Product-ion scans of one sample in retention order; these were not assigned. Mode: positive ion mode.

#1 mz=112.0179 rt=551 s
97.0130=1.00
100.0101=0.62
105.0400=0.49

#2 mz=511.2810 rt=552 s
142.9385=1.00
511.2793=0.55
160.9466=0.44
212.1356=0.40
176.1222=0.29
417.2356=0.29
353.2346=0.27
469.2576=0.27
382.3330=0.24
384.2439=0.23
125.1361=0.21
233.9930=0.21
181.9554=0.20
211.1382=0.20
381.7967=0.20
193.1269=0.19
273.1016=0.19
184.8927=0.19
169.0813=0.19
285.8727=0.19
474.9419=0.18
271.2715=0.17
481.7680=0.17
509.3690=0.17
487.8040=0.16
97.0639=0.15
216.9309=0.15
287.1716=0.15
508.5686=0.14
144.8481=0.14
508.3489=0.14
485.6812=0.13
143.1354=0.13
481.1966=0.12
470.3822=0.11
409.8739=0.10

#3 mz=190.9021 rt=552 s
151.1210=1.00
173.1248=0.75
110.0743=0.29

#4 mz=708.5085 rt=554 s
708.5135=1.00
663.4511=0.91
495.2657=0.89
327.0782=0.88
608.3918=0.78
706.4845=0.63
706.5412=0.55
607.3876=0.53
705.5106=0.53
552.3254=0.48
551.3313=0.47
439.2141=0.44
221.2297=0.43
107.9634=0.42
282.1639=0.42
141.1752=0.39
175.0763=0.38
205.1349=0.38
213.1064=0.37
650.5487=0.37
463.4020=0.36
383.1406=0.36
455.7735=0.34
250.8785=0.34
595.1349=0.34
579.1572=0.33
689.7122=0.33
695.6190=0.33
191.1099=0.32
255.1505=0.32
267.1648=0.32
161.0820=0.31
328.0816=0.31
706.8054=0.31
133.0979=0.31
377.2346=0.31

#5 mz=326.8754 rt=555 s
90.9787=1.00
282.0905=0.48
158.9637=0.47
232.8814=0.47
262.8977=0.40
135.9662=0.38
264.8855=0.38
174.1045=0.35
313.0989=0.35
123.9359=0.35
215.8869=0.35
303.9194=0.34
152.9446=0.33
187.0208=0.33
325.2360=0.32
184.8927=0.31
243.8858=0.31
251.9124=0.31
256.8872=0.29
128.1136=0.28
191.0303=0.28
244.8880=0.28
325.1981=0.26
324.9042=0.25
260.0769=0.24
293.6965=0.24
284.9155=0.24
293.2061=0.24
263.8834=0.20
155.0836=0.19
317.0829=0.17
190.9066=0.13
236.1662=0.09

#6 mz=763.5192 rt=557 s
101.0712=1.00
184.0694=0.27
337.7205=0.26
431.2555=0.25
461.2738=0.24
479.2367=0.22
102.0744=0.21
383.1697=0.21
255.2428=0.21
129.0943=0.20
243.9496=0.20
290.1508=0.19
335.1790=0.19
761.6437=0.19
137.1372=0.19
282.8191=0.19
491.3585=0.19
297.1787=0.18
760.8374=0.18
761.4843=0.18
226.9545=0.18
429.2803=0.18
707.8160=0.18
333.1584=0.17
485.3181=0.17
234.1910=0.17
307.1618=0.17
335.2208=0.17
400.7674=0.17
638.2364=0.17
233.1729=0.16
351.2872=0.16
429.0909=0.16
743.5596=0.16
322.1440=0.16
113.0899=0.16

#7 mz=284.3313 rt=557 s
284.3326=1.00
216.9288=0.36
117.9615=0.21
257.8988=0.17
279.3266=0.17
237.2372=0.16
82.9432=0.16
251.9106=0.16
280.9104=0.16
261.8920=0.14
80.9475=0.12
279.9084=0.12
229.1744=0.12
176.9705=0.10
198.2245=0.06

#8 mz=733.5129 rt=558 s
171.1386=1.00
731.5289=0.74
733.5220=0.57
293.2068=0.53
166.0913=0.50
369.3541=0.50
139.1116=0.48
325.2705=0.48
102.0665=0.47
172.1379=0.47
499.3275=0.47
444.4211=0.46
215.1694=0.45
171.1013=0.43
697.4518=0.43
730.4839=0.43
730.5305=0.43
255.2322=0.41
330.1612=0.41
504.6813=0.41
273.1843=0.40
730.7150=0.40
375.1996=0.40
367.2100=0.39
725.0138=0.39
335.2048=0.38
101.0967=0.38
483.3150=0.38
164.9225=0.37
180.8954=0.37
320.1886=0.36
716.4640=0.36
318.8489=0.35
349.1857=0.35
540.3618=0.35
700.5895=0.34

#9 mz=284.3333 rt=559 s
284.3322=1.00
177.0919=0.21
216.9222=0.21
274.7997=0.20
191.0250=0.13
263.8869=0.13
264.8631=0.12
279.9098=0.12
281.9105=0.11
236.8880=0.11
259.9073=0.11
221.8691=0.10
261.8982=0.09
243.0810=0.09
243.8876=0.08
175.8903=0.01

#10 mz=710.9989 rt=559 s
710.9990=1.00
495.2662=0.71
708.5800=0.66
171.1372=0.60
709.0158=0.50
708.4916=0.49
708.5246=0.47
522.6844=0.45
709.4786=0.45
163.1147=0.44
385.8007=0.44
120.9860=0.41
404.7949=0.40
140.0697=0.39
159.1178=0.39
199.1704=0.38
677.4934=0.38
383.1405=0.37
320.2736=0.35
363.1713=0.35
302.7045=0.34
315.2875=0.34
483.6860=0.34
417.2238=0.32
108.0854=0.32
647.4147=0.32
221.1295=0.31
455.3752=0.30
321.1743=0.30
216.9223=0.29
99.1156=0.29
694.6031=0.29
339.2969=0.28
447.7124=0.28
369.1283=0.27
395.2408=0.27

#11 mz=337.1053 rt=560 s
337.1033=1.00
319.1891=0.31
125.0983=0.27
100.0737=0.27
180.8709=0.25
90.9754=0.23
291.2521=0.18
121.1062=0.17
270.9703=0.15
184.1663=0.12

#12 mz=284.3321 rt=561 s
284.3303=1.00
260.8726=0.25
240.8790=0.19
139.0550=0.19
172.0723=0.18
105.0726=0.18
163.0865=0.17
221.8689=0.17
98.1027=0.16
90.0599=0.15
275.9176=0.15
126.9686=0.14
134.9159=0.14
242.1425=0.13
261.9043=0.13
279.7249=0.13
112.1152=0.12
211.1693=0.12
279.9011=0.12
233.8927=0.11
168.0308=0.10
280.0208=0.09
243.8811=0.07
253.9041=0.05

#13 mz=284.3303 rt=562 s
284.3318=1.00
218.9199=0.12
116.9765=0.11
220.8720=0.11
240.8881=0.10
279.9076=0.10
261.8655=0.09
253.9071=0.09
174.9237=0.09
256.8903=0.09
261.9106=0.08
262.8928=0.07
238.8745=0.06
247.8803=0.06

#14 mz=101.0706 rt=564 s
101.0715=1.00
100.5088=0.64
101.0005=0.37

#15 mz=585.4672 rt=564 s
585.4692=1.00
411.3666=0.36
412.3667=0.20
398.3484=0.08
583.4504=0.07
397.3409=0.06
413.3806=0.05
565.4420=0.05
412.4053=0.04
140.1543=0.04
296.1900=0.04
87.0444=0.04
582.9670=0.04
183.1183=0.04
185.1577=0.04
209.0313=0.04
235.1317=0.04
174.1543=0.04
400.2915=0.04
582.4366=0.04
199.1432=0.04
454.8446=0.04
315.1495=0.04
82.9448=0.03
425.3677=0.03
173.1301=0.03
227.1380=0.03
415.9737=0.03
528.3851=0.03
267.0999=0.03
238.1501=0.03
165.8348=0.03
393.3576=0.03
283.2804=0.03
184.8873=0.03
341.9419=0.03

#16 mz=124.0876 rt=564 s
124.0876=1.00
107.0606=0.11

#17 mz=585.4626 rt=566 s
411.3638=1.00
585.4700=0.97
412.3642=0.57
125.0607=0.12
221.1709=0.12
583.4468=0.10
541.4154=0.10
271.2030=0.09
560.5419=0.09
174.1414=0.09
323.3405=0.09
413.2702=0.09
423.3575=0.09
484.3596=0.09
190.9041=0.09
408.8648=0.09
177.1211=0.08
249.9414=0.08
272.1926=0.08
274.8821=0.08
395.2290=0.08
186.8796=0.08
335.2263=0.08
393.3358=0.08
409.7778=0.08
157.0856=0.07
402.7218=0.07
506.8357=0.07
540.4305=0.07
570.9252=0.07
215.1458=0.07
450.7377=0.07
175.1187=0.07
415.0988=0.07
569.4869=0.06
210.1165=0.06

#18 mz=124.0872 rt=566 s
124.0868=1.00
106.0654=0.09

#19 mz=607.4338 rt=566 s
607.4328=1.00
90.9793=0.36
372.2975=0.26
413.3702=0.25
605.4445=0.22
547.3431=0.18
443.3276=0.17
190.9041=0.17
400.2721=0.17
521.6897=0.17
199.1715=0.17
263.1738=0.16
133.0843=0.16
226.9556=0.16
592.9506=0.15
299.2179=0.14
164.1166=0.13
151.0112=0.13
479.3729=0.13
427.0879=0.13
352.8092=0.12
451.3488=0.12
244.9412=0.12
302.8187=0.12
565.1307=0.12
316.7683=0.12
542.4243=0.11
586.5298=0.11
209.9091=0.10
561.6815=0.10
395.3475=0.10
135.1101=0.09
216.9194=0.09
346.8008=0.09
240.8670=0.09
329.2224=0.09

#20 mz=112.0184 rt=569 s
101.0086=1.00
98.0063=0.82
109.0174=0.77
100.9627=0.74
97.0072=0.38
98.0536=0.32

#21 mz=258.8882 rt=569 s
90.9764=1.00
245.7288=0.80
79.9186=0.66
190.9012=0.55
119.0889=0.54
223.1708=0.51
161.1099=0.44
235.8884=0.35

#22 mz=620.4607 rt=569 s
171.1427=1.00
243.2173=0.84
201.0499=0.76
199.1705=0.66
618.9233=0.63
107.9697=0.63
146.1070=0.63
184.8982=0.62
171.1037=0.61
227.2160=0.61
218.9325=0.57
617.4436=0.57
115.1119=0.54
539.4555=0.54
339.2199=0.53
446.8166=0.52
141.0926=0.51
184.9793=0.51
246.0561=0.51
109.0980=0.47
363.2924=0.46
122.1125=0.46
358.0446=0.46
175.1291=0.45
581.9261=0.45
302.8220=0.44
243.1274=0.43
284.8955=0.43
274.2824=0.42
283.2805=0.42
363.2227=0.42
618.4783=0.42
227.1441=0.41
583.4569=0.41
583.4954=0.41
506.8085=0.40

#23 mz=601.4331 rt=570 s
171.1364=1.00
598.4532=0.33
172.1378=0.30
315.1641=0.25
333.1949=0.25
558.6986=0.25
176.0750=0.23
133.0853=0.22
601.4341=0.21
291.2051=0.20
327.7777=0.20
313.2753=0.20
381.3586=0.20
125.1008=0.20
598.4918=0.20
598.9594=0.19
489.2723=0.19
345.2004=0.19
409.4923=0.19
411.5021=0.19
353.8070=0.18
158.9699=0.18
245.1280=0.17
189.1121=0.17
255.2303=0.17
458.4094=0.17
115.0582=0.16
437.2834=0.16
598.6329=0.16
364.8593=0.16
478.3322=0.15
527.3856=0.15
239.2346=0.15
389.1741=0.15
317.1720=0.15

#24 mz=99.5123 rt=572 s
88.0004=1.00

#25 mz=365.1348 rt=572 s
365.1348=1.00
95.0823=0.46
189.0982=0.43
98.9829=0.40
253.1319=0.40
184.8928=0.39
226.9486=0.36
319.2745=0.33
252.8768=0.31
291.9685=0.22
320.8607=0.22
185.8862=0.19
195.0963=0.15

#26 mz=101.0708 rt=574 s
101.0718=1.00
100.5100=0.53
100.1098=0.39

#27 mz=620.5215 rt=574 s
620.5228=1.00
396.3748=0.57
211.0977=0.47
216.9443=0.39
255.2052=0.38
385.8092=0.36
395.3727=0.36
284.9130=0.30
197.0816=0.29
269.2492=0.29
101.0968=0.28
216.9783=0.27
239.1550=0.27
209.0721=0.26
434.7394=0.26
216.9285=0.26
216.9389=0.25
376.7802=0.25
157.1058=0.25
334.7393=0.24
552.9393=0.23
338.4156=0.23
397.3825=0.23
477.3246=0.23
618.5242=0.23
175.1347=0.22
413.3738=0.22
451.1943=0.22
309.2074=0.22
415.3831=0.22
181.9505=0.22
183.1081=0.22
411.3695=0.22
618.4896=0.22
317.9339=0.21
520.4471=0.21

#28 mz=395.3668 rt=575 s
158.9640=1.00
393.1338=0.82
159.1200=0.76
226.9435=0.73
350.7992=0.72
132.9813=0.71
133.1051=0.68
283.2276=0.68
349.8549=0.61
354.3723=0.60
90.9756=0.59
261.2588=0.59
359.2313=0.58
191.1352=0.56
357.0906=0.54
377.3206=0.54
393.3463=0.54
213.0838=0.52
277.8834=0.52
284.8123=0.49
206.8989=0.48
145.0999=0.46
185.1312=0.46
225.1089=0.46
151.1483=0.44
179.1830=0.42
242.8429=0.42
371.7997=0.42
351.9142=0.38
200.9461=0.36
251.0367=0.36
217.1746=0.34
320.7760=0.26
332.1728=0.24
290.7205=0.22
368.9800=0.21

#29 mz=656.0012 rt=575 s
115.1102=1.00
638.5691=0.83
117.0920=0.81
653.4794=0.70
243.1745=0.68
185.1312=0.66
231.1885=0.66
386.7977=0.66
305.8641=0.65
487.3576=0.63
133.0914=0.61
101.0988=0.60
214.1530=0.60
173.1566=0.59
138.1824=0.57
226.9540=0.56
215.0820=0.56
270.2255=0.56
652.4281=0.56
114.8963=0.51
231.2286=0.51
614.5457=0.51
383.1780=0.50
634.3963=0.50
147.1280=0.48
330.7504=0.48
653.5511=0.48
175.1295=0.47
653.3729=0.47
158.9626=0.45
365.2928=0.45
269.1155=0.44
355.2635=0.44
82.9451=0.44
401.2332=0.44
299.1874=0.43

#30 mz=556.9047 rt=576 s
171.1405=1.00
411.3611=0.81
412.3728=0.53
296.1962=0.39
133.0867=0.37
226.9562=0.34
227.0366=0.33
554.4276=0.33
322.2514=0.30
184.8903=0.29
348.8327=0.29
115.0753=0.29
352.8094=0.29
464.2677=0.29
135.1148=0.26
353.8220=0.26
289.1732=0.25
218.9181=0.25
250.2559=0.25
549.2007=0.25
192.1092=0.24
448.8702=0.23
89.0592=0.23
245.2276=0.23
295.0853=0.23
295.1536=0.23
384.9464=0.21
512.5223=0.21
536.4868=0.21
266.2887=0.21
364.7834=0.21
408.0655=0.20
185.8945=0.19
256.9642=0.19
479.2458=0.19
505.4763=0.19

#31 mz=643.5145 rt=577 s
643.5145=1.00
233.0753=0.22
215.0643=0.10
574.4801=0.10
361.1852=0.08
641.9182=0.08
293.9900=0.08
475.3022=0.08
162.1387=0.08
308.8959=0.07
411.3607=0.07
175.1345=0.07
140.0736=0.07
412.3698=0.07
464.4175=0.07
637.0971=0.07
640.4333=0.07
465.2404=0.07
371.2435=0.07
448.9332=0.07
636.9918=0.07
279.2035=0.06
180.9675=0.06
183.1051=0.06
280.9035=0.06
641.4957=0.06
93.0694=0.06
158.9649=0.06
171.0154=0.06
634.7660=0.06
205.2008=0.06
332.8321=0.06
217.1538=0.06
342.8436=0.06
640.9608=0.06
604.4348=0.06

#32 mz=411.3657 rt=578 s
411.3632=1.00
90.9755=0.42
175.1134=0.32
159.0376=0.30
360.7886=0.28
242.2852=0.27
172.1169=0.27
240.9009=0.25
98.1049=0.23
374.2372=0.19
374.7211=0.19
265.2483=0.18
231.7908=0.16
275.0272=0.16
275.1294=0.16
96.0892=0.16
226.9586=0.16
311.2799=0.15
141.0975=0.14
399.4294=0.12
157.1006=0.07

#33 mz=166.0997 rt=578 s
166.1018=1.00
125.0652=0.51
125.0826=0.51
107.0586=0.43
110.0620=0.43
124.0867=0.41

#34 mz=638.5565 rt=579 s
638.5565=1.00
227.1353=0.52
590.7356=0.49
191.1404=0.47
524.8547=0.45
255.2703=0.44
184.8858=0.43
216.9337=0.43
293.1759=0.42
429.4123=0.42
622.5264=0.42
623.5417=0.42
199.1629=0.41
245.1528=0.40
149.0462=0.39
117.0931=0.38
361.1701=0.38
141.1639=0.37
367.2021=0.37
311.1957=0.36
243.8535=0.35
233.2246=0.34
127.1458=0.34
363.9447=0.34
472.9863=0.34
636.4399=0.32
197.0729=0.32
468.9998=0.32
101.0727=0.31
331.3178=0.31
621.5347=0.31
197.2208=0.30
635.4448=0.30
336.9283=0.30
375.2300=0.30
349.2522=0.28

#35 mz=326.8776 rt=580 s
158.9636=1.00
262.8964=0.35
90.9761=0.26
302.9223=0.23
279.9046=0.22
261.8914=0.21
282.1207=0.20
242.8548=0.19
235.8963=0.18
190.9040=0.18
250.1519=0.16
219.1208=0.16
282.8224=0.15
143.1022=0.14
304.9047=0.14
285.1205=0.13
217.8866=0.12
263.8909=0.12
210.8865=0.12
230.8896=0.12
238.8809=0.11
256.9767=0.10
202.0970=0.10
228.9063=0.09
275.1622=0.08
176.9781=0.07
158.9923=0.04

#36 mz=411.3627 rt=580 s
175.1554=1.00
317.0052=0.94
107.0853=0.92
216.9210=0.88
301.1465=0.83
80.9509=0.80
356.8946=0.79
243.9341=0.73
174.1544=0.70
189.0053=0.70
242.0994=0.67
182.8952=0.65
243.0128=0.65
411.3604=0.64
203.1809=0.61
276.8730=0.58
363.7586=0.56
241.2032=0.53
289.2439=0.50
396.4153=0.45
378.8157=0.44
206.8785=0.42
190.9040=0.41
395.3632=0.36

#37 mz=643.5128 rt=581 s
643.5067=1.00
226.9556=0.25
232.0694=0.22
167.0148=0.16
622.5627=0.16
201.1459=0.16
306.8241=0.15
370.7190=0.15
177.1132=0.15
227.1358=0.15
558.9100=0.15
611.4834=0.15
531.6811=0.15
109.1047=0.14
165.1650=0.14
641.4854=0.14
233.0789=0.14
623.5071=0.14
640.4610=0.14
300.8295=0.14
622.6784=0.14
260.1703=0.13
300.0163=0.13
439.3852=0.13
416.9073=0.13
623.5865=0.13
190.9042=0.12
227.2043=0.12
371.2436=0.12
458.0434=0.12
222.8831=0.12
325.2846=0.11
361.1928=0.11
413.3551=0.11
498.9674=0.11
441.4044=0.11

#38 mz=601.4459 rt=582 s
317.1744=1.00
352.7981=0.67
598.4655=0.67
226.9516=0.65
385.0437=0.56
298.2812=0.55
599.4431=0.55
309.2773=0.53
250.1300=0.51
262.2587=0.49
263.1706=0.49
99.0780=0.48
435.7341=0.47
351.9211=0.46
318.1758=0.46
108.0855=0.44
315.1782=0.43
224.1670=0.43
313.2662=0.42
601.4401=0.42
233.1093=0.40
343.2044=0.40
428.3666=0.40
473.4318=0.40
152.1518=0.39
319.2037=0.39
349.2449=0.39
412.3692=0.39
583.4431=0.38
474.6740=0.38
599.4352=0.38
302.8119=0.35
411.3939=0.35
587.4836=0.35
565.4712=0.35
396.8273=0.32

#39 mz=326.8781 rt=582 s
158.9639=1.00
90.9772=0.99
279.9096=0.56
267.1557=0.56
281.9149=0.50
159.0076=0.44
243.0100=0.44
149.0172=0.41
288.8725=0.38
191.9054=0.37
190.9010=0.35
87.9763=0.34
259.0590=0.34
233.8994=0.32
265.0478=0.32
309.1443=0.29
98.9198=0.28
240.8702=0.28
252.9078=0.28
259.8179=0.28
251.9066=0.27
262.8870=0.26
164.9327=0.25
202.8696=0.24
192.8760=0.22
243.8878=0.20
210.8896=0.19
286.9073=0.19
279.9948=0.18
218.9916=0.08
219.0770=0.07
220.8726=0.07
259.3086=0.06

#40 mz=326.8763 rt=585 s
90.9766=1.00
279.9038=0.66
132.9834=0.30
126.9687=0.30
269.8721=0.28
188.1181=0.27
281.8904=0.26
239.8837=0.26
261.9142=0.26
148.9588=0.24
158.9641=0.24
185.8863=0.24
190.0069=0.23
307.1269=0.23
220.8664=0.22
263.8901=0.22
232.8694=0.21
207.1703=0.21
190.0426=0.19
184.8874=0.18
215.8929=0.18
243.8875=0.18
116.9724=0.17
212.8977=0.14
282.2844=0.14
267.2333=0.09
302.9951=0.07
275.8123=0.06

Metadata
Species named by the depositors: Homo sapiens
MS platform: maXis
Preparation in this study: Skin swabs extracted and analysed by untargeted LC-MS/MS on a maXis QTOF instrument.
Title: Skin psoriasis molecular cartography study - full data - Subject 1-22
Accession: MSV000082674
